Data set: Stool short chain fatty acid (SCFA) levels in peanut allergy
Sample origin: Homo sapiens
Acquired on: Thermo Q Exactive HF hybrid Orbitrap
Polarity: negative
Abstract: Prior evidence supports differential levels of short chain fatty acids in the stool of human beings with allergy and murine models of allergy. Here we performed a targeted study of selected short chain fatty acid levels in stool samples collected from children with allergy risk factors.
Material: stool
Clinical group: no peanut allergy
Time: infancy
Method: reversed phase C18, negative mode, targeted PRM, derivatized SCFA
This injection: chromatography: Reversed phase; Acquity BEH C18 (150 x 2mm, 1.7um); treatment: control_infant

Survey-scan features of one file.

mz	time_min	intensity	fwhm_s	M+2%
267.8870	9.18	5.2e3	4	-
255.0333	9.18	4.8e3	2	-
235.8614	9.18	8.6e3	8	-
162.9116	9.18	5.4e3	11	-
174.9141	9.19	1.3e4	8	-
379.1200	9.19	1.0e4	6	-
171.8313	9.19	6.3e3	3	-
327.1912	9.19	4.9e3	6	-
339.1450	9.19	4.8e3	1	-
285.1168	9.20	1.1e4	4	-
411.1851	9.20	9.8e3	3	-
196.8943	9.20	5.7e3	7	-
214.1072	9.20	5.2e3	12	-
325.1481	9.20	5.0e3	21	-
339.1272	9.21	1.3e4	13	-
282.1097	9.22	1.1e4	2	-
365.8893	9.22	5.1e3	4	-
237.1010	9.22	1.9e4	3	-
275.0750	9.22	1.6e4	3	-
160.9346	9.22	1.3e4	48	-
304.0917	9.22	1.1e4	2	-
176.8834	9.22	8.7e3	50	-
179.9020	9.22	5.7e3	18	-
243.9561	9.22	5.6e3	4	-
387.8760	9.22	5.5e3	11	-
340.2034	9.23	1.2e4	17	-
318.8751	9.23	9.5e3	39	-
487.2376	9.23	8.5e3	2	-
325.8623	9.23	8.2e3	29	-
242.8749	9.23	7.5e3	4	-
212.9105	9.23	7.1e3	39	-
439.1411	9.23	6.0e3	4	-
212.1006	9.23	5.6e3	3	-
165.0549	9.23	5.3e3	31	-
385.9391	9.23	5.1e3	2	-
174.9964	9.23	1.4e4	9	-
394.8917	9.23	9.5e3	23	-
180.9229	9.23	5.9e3	4	-
235.8633	9.23	5.3e3	2	-
366.8752	9.23	4.8e3	3	-
320.8910	9.24	1.8e4	62	-
314.1692	9.24	1.3e4	3	-
335.1480	9.24	9.9e3	3	-
154.9896	9.24	9.6e3	8	-
180.9302	9.24	7.2e3	1	-
411.8939	9.24	6.2e3	57	-
193.9261	9.24	5.9e3	35	-
448.0420	9.26	2.1e4	2	-
377.2394	9.26	1.8e4	3	-
359.1412	9.27	1.9e4	4	-
372.1570	9.27	1.6e4	4	-
232.9317	9.27	1.6e4	4	-
325.0868	9.27	1.6e4	5	-
222.9155	9.27	1.5e4	8	-
185.9154	9.27	1.4e4	15	-
457.0647	9.28	2.0e4	5	-
345.0855	9.28	1.7e4	3	-
288.9367	9.28	1.4e4	73	-
224.9990	9.28	2.1e4	7	-
176.9513	9.29	2.0e4	3	-
353.0880	9.29	1.7e4	3	-
339.0532	9.29	1.6e4	4	-
283.2191	9.29	1.5e4	4	-
376.2272	9.29	1.5e4	3	-
232.7637	9.29	1.4e4	4	-
362.0905	9.29	1.3e4	3	-
185.0061	9.29	1.2e4	5	-
346.0798	9.29	1.2e4	4	-
170.9847	9.30	1.6e4	4	-
341.1607	9.30	1.5e4	10	-
370.8867	9.31	1.7e4	9	-
289.1538	9.31	1.4e4	3	-
227.0382	9.31	1.3e4	2	-
229.8741	9.31	1.1e4	2	-
218.9820	9.31	1.3e4	13	-
232.9317	9.32	1.3e4	10	-
257.1029	9.32	8.7e3	2	-
265.9107	9.32	1.5e4	12	-
199.9358	9.32	1.3e4	15	-
323.9094	9.32	1.3e4	13	-
187.9412	9.32	8.7e3	3	-
218.9339	9.32	6.2e3	2	-
301.9183	9.33	1.3e4	12	-
325.9065	9.33	7.7e3	3	-
403.8786	9.33	7.8e3	12	-
230.7661	9.33	6.2e3	6	-
265.8510	9.33	1.6e4	13	-
232.7637	9.33	1.0e4	3	-
166.9258	9.33	7.3e3	8	-
168.9482	9.33	7.2e3	11	-
390.9017	9.33	6.6e3	11	-
179.9804	9.33	6.3e3	2	-
181.9370	9.33	6.1e3	4	-
316.9062	9.33	6.0e3	11	-
437.8489	9.33	5.9e3	5	-
160.8918	9.33	5.6e3	2	-
157.0861	9.33	5.3e3	6	-
273.0842	9.34	1.6e4	4	-
174.9970	9.34	1.1e4	2	-
209.9349	9.34	9.5e3	14	-
